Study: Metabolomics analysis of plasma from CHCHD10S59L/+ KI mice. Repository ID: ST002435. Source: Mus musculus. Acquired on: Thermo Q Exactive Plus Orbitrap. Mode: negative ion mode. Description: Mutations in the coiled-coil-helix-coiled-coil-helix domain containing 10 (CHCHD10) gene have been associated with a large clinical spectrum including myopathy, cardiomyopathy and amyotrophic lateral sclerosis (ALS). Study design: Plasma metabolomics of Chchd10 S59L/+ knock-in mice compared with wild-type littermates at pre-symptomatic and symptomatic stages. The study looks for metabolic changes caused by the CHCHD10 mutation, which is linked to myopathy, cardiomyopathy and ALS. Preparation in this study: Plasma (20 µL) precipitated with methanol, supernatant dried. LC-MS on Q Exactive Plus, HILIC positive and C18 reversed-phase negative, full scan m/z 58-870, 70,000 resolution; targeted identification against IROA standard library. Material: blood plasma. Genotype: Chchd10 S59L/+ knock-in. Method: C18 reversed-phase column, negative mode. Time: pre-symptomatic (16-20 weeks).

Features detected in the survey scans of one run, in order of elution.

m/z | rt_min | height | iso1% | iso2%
482.790 | 0.02 | 9.8e5 | - | -
334.864 | 0.02 | 8.6e5 | - | -
408.789 | 0.02 | 7.7e5 | - | -
335.862 | 0.02 | 7.0e5 | - | -
306.869 | 0.02 | 4.8e5 | - | -
424.784 | 0.02 | 4.1e5 | - | -
280.869 | 0.02 | 2.5e5 | - | -
421.798 | 0.02 | 2.3e5 | - | -
328.827 | 0.02 | 4.0e5 | - | -
386.842 | 0.02 | 2.5e5 | - | -
300.832 | 0.02 | 1.8e5 | - | -
160.841 | 0.13 | 5.9e5 | - | -
164.835 | 0.13 | 2.0e5 | - | -
162.838 | 0.16 | 5.7e5 | - | -
136.871 | 0.19 | 1.8e5 | - | -
118.926 | 0.24 | 2.0e5 | - | -
170.833 | 0.26 | 4.5e5 | 7 | 49
168.836 | 0.27 | 2.8e5 | - | -
290.854 | 0.28 | 2.9e5 | - | -
118.932 | 0.29 | 1.8e5 | - | -
96.968 | 0.32 | 3.4e5 | - | -
173.925 | 0.32 | 5.7e5 | - | -
113.925 | 0.32 | 4.3e5 | - | -
119.034 | 0.34 | 3.3e5 | - | -
117.918 | 0.34 | 3.0e5 | - | -
207.836 | 0.34 | 2.0e5 | - | -
158.892 | 0.36 | 2.0e5 | - | -
306.860 | 0.36 | 2.0e5 | - | -
163.897 | 0.36 | 2.0e5 | - | -
161.893 | 0.38 | 2.1e5 | - | -
348.860 | 0.40 | 2.8e5 | - | -
257.857 | 0.42 | 2.6e5 | - | -
159.893 | 0.43 | 3.2e5 | - | -
136.891 | 0.43 | 3.9e5 | - | -
205.839 | 0.43 | 2.2e5 | - | -
162.893 | 0.46 | 4.7e5 | - | -
119.034 | 0.47 | 3.5e5 | - | -
156.894 | 0.47 | 3.0e5 | - | -
117.918 | 0.48 | 4.5e5 | - | -
160.892 | 0.48 | 3.2e5 | - | -
92.928 | 0.48 | 3.1e5 | - | -
208.935 | 0.48 | 2.3e5 | - | -
191.846 | 0.48 | 2.0e5 | - | -
189.850 | 0.49 | 4.4e5 | - | -
239.903 | 0.50 | 8.1e5 | - | -
179.936 | 0.50 | 6.0e5 | - | -
68.994 | 0.50 | 5.3e5 | - | -
218.854 | 0.50 | 3.1e5 | - | -
311.834 | 0.50 | 2.6e5 | 27 | -
164.895 | 0.50 | 2.1e5 | - | -
379.778 | 0.50 | 1.7e5 | - | -
216.853 | 0.51 | 4.3e5 | - | -
381.787 | 0.51 | 2.6e5 | - | -
146.923 | 0.52 | 3.1e5 | - | -
161.925 | 0.52 | 2.3e5 | - | -
500.785 | 0.52 | 3.1e5 | - | -
224.861 | 0.52 | 2.0e5 | - | -
262.851 | 0.53 | 5.5e5 | - | -
329.839 | 0.53 | 1.9e5 | - | -
118.932 | 0.54 | 4.4e5 | - | -
285.909 | 0.54 | 3.1e5 | - | -
241.883 | 0.54 | 2.1e5 | - | -
203.845 | 0.54 | 1.9e5 | - | -
205.936 | 0.54 | 5.8e5 | 5 | -
376.784 | 0.54 | 1.8e5 | - | -
287.776 | 0.55 | 3.1e5 | - | -
200.858 | 0.55 | 2.3e5 | - | -
237.930 | 0.55 | 2.1e5 | - | -
257.914 | 0.56 | 2.4e5 | - | -
199.851 | 0.56 | 1.9e5 | - | -
378.779 | 0.56 | 9.8e5 | - | -
163.941 | 0.56 | 6.0e5 | - | -
324.859 | 0.56 | 5.9e5 | - | -
342.825 | 0.56 | 3.0e5 | - | -
233.947 | 0.56 | 2.5e5 | - | -
441.787 | 0.57 | 2.0e5 | - | -
356.831 | 0.57 | 2.9e5 | - | -
420.842 | 0.57 | 1.9e5 | - | -
100.925 | 0.59 | 2.5e5 | - | -
233.931 | 0.59 | 6.9e5 | 7 | -
413.792 | 0.59 | 2.2e5 | - | -
395.781 | 0.59 | 1.7e5 | - | -
309.857 | 0.60 | 1.0e6 | - | -
278.854 | 0.60 | 7.2e5 | 6 | -
259.856 | 0.60 | 4.9e5 | - | -
350.859 | 0.60 | 4.7e5 | - | -
251.822 | 0.60 | 2.6e5 | - | -
205.861 | 0.60 | 2.3e5 | - | -
311.852 | 0.60 | 4.0e5 | - | -
315.864 | 0.60 | 2.1e5 | - | -
187.850 | 0.60 | 1.8e5 | - | -
173.871 | 0.60 | 1.7e5 | - | -
233.856 | 0.62 | 4.1e5 | - | -
217.861 | 0.62 | 3.7e5 | - | -
469.782 | 0.62 | 2.4e5 | - | -
105.935 | 0.62 | 1.7e5 | - | -
482.812 | 0.63 | 4.7e5 | 12 | -
347.837 | 0.63 | 3.0e5 | 31 | -
466.835 | 0.63 | 2.7e5 | 26 | -
439.815 | 0.63 | 1.7e5 | - | -
230.909 | 0.64 | 1.1e6 | - | -
200.881 | 0.64 | 4.0e5 | - | -
277.904 | 0.64 | 3.5e5 | - | -
391.810 | 0.64 | 3.4e5 | 22 | -
363.815 | 0.64 | 2.7e5 | - | -
508.737 | 0.64 | 2.0e5 | - | -
150.946 | 0.64 | 1.9e5 | - | -
218.982 | 0.64 | 3.9e5 | - | -
184.903 | 0.64 | 3.4e5 | - | -
247.886 | 0.64 | 3.0e5 | - | -
164.927 | 0.65 | 8.5e5 | - | -
314.862 | 0.65 | 5.8e5 | - | -
444.820 | 0.65 | 4.0e5 | 41 | 21
114.987 | 0.65 | 9.0e5 | 14 | 23
322.887 | 0.65 | 6.0e5 | - | -
389.887 | 0.65 | 5.9e5 | 33 | 31
148.949 | 0.65 | 4.8e5 | 12 | 21
519.845 | 0.65 | 4.7e5 | 27 | 45
294.886 | 0.65 | 3.2e5 | - | -
231.909 | 0.65 | 2.7e5 | - | -
160.982 | 0.65 | 2.7e5 | - | -
428.843 | 0.65 | 2.6e5 | - | -
344.889 | 0.65 | 2.4e5 | - | -
376.845 | 0.65 | 2.3e5 | - | -
431.790 | 0.65 | 2.2e5 | - | -
273.911 | 0.65 | 1.7e5 | - | -
535.823 | 0.66 | 1.1e6 | 24 | 15
386.940 | 0.66 | 8.2e5 | 36 | 37
564.831 | 0.66 | 8.0e5 | 14 | 21
330.840 | 0.66 | 7.9e5 | - | -
278.908 | 0.66 | 7.1e5 | 16 | 41
178.948 | 0.66 | 6.8e5 | - | -
551.800 | 0.66 | 6.1e5 | - | -
360.867 | 0.66 | 6.0e5 | 24 | -
118.965 | 0.66 | 5.9e5 | - | -
516.898 | 0.66 | 5.4e5 | 47 | 54
292.930 | 0.66 | 5.0e5 | 12 | -
665.781 | 0.66 | 4.1e5 | 28 | 29
438.864 | 0.66 | 3.5e5 | - | -
166.924 | 0.66 | 3.3e5 | - | -
227.894 | 0.66 | 3.2e5 | - | -
422.887 | 0.66 | 3.2e5 | - | -
678.812 | 0.66 | 3.2e5 | - | -
408.866 | 0.66 | 3.0e5 | - | -
320.887 | 0.66 | 2.9e5 | - | -
452.846 | 0.66 | 2.7e5 | - | -
681.758 | 0.66 | 2.6e5 | - | -
649.804 | 0.66 | 2.6e5 | 45 | 32
460.798 | 0.66 | 2.5e5 | - | -
662.833 | 0.66 | 2.4e5 | - | -
324.883 | 0.66 | 2.3e5 | - | -
574.778 | 0.66 | 2.3e5 | - | -
392.888 | 0.66 | 2.1e5 | - | -
612.770 | 0.66 | 2.0e5 | - | -
232.906 | 0.66 | 2.0e5 | - | -
634.839 | 0.66 | 1.9e5 | - | -
363.889 | 0.66 | 1.9e5 | - | -
694.789 | 0.66 | 1.8e5 | - | -
308.907 | 0.66 | 6.1e5 | - | -
244.964 | 0.66 | 5.9e5 | 26 | 24
262.931 | 0.66 | 5.6e5 | - | -
264.928 | 0.66 | 3.2e5 | - | -
276.954 | 0.66 | 2.1e5 | - | -
504.882 | 0.66 | 2.1e5 | 34 | 25
502.860 | 0.66 | 1.1e6 | 13 | -
470.905 | 0.66 | 9.3e5 | 28 | 28
616.840 | 0.66 | 8.5e5 | 24 | -
215.868 | 0.66 | 6.6e5 | - | -
197.902 | 0.66 | 5.2e5 | - | -
217.865 | 0.66 | 4.8e5 | - | -
600.863 | 0.66 | 4.7e5 | - | -
603.810 | 0.66 | 4.2e5 | - | -
131.983 | 0.66 | 3.7e5 | - | -
632.818 | 0.66 | 2.8e5 | - | -
157.862 | 0.66 | 2.2e5 | - | -
199.899 | 0.66 | 2.0e5 | - | -
390.875 | 0.66 | 1.8e5 | - | -
554.870 | 0.67 | 1.2e6 | - | -
113.925 | 0.67 | 1.1e6 | - | -
570.847 | 0.67 | 8.1e5 | - | -
173.926 | 0.67 | 7.0e5 | - | -
340.947 | 0.67 | 6.8e5 | 35 | 31
343.894 | 0.67 | 6.4e5 | - | -
473.852 | 0.67 | 6.0e5 | 17 | -
359.872 | 0.67 | 5.8e5 | - | -
268.869 | 0.67 | 4.5e5 | - | -
102.987 | 0.67 | 3.8e5 | - | -
489.830 | 0.67 | 3.7e5 | - | -
145.923 | 0.67 | 3.7e5 | - | -
133.923 | 0.67 | 3.5e5 | - | -
433.875 | 0.67 | 3.1e5 | - | -
382.849 | 0.67 | 2.6e5 | - | -
619.788 | 0.67 | 2.6e5 | - | -
457.875 | 0.67 | 2.5e5 | - | -
557.817 | 0.67 | 2.3e5 | - | -
398.827 | 0.67 | 1.8e5 | - | -
408.934 | 0.67 | 1.1e6 | 32 | -
622.857 | 0.67 | 6.7e5 | - | -
638.834 | 0.67 | 5.3e5 | 15 | -
524.851 | 0.67 | 4.8e5 | - | -
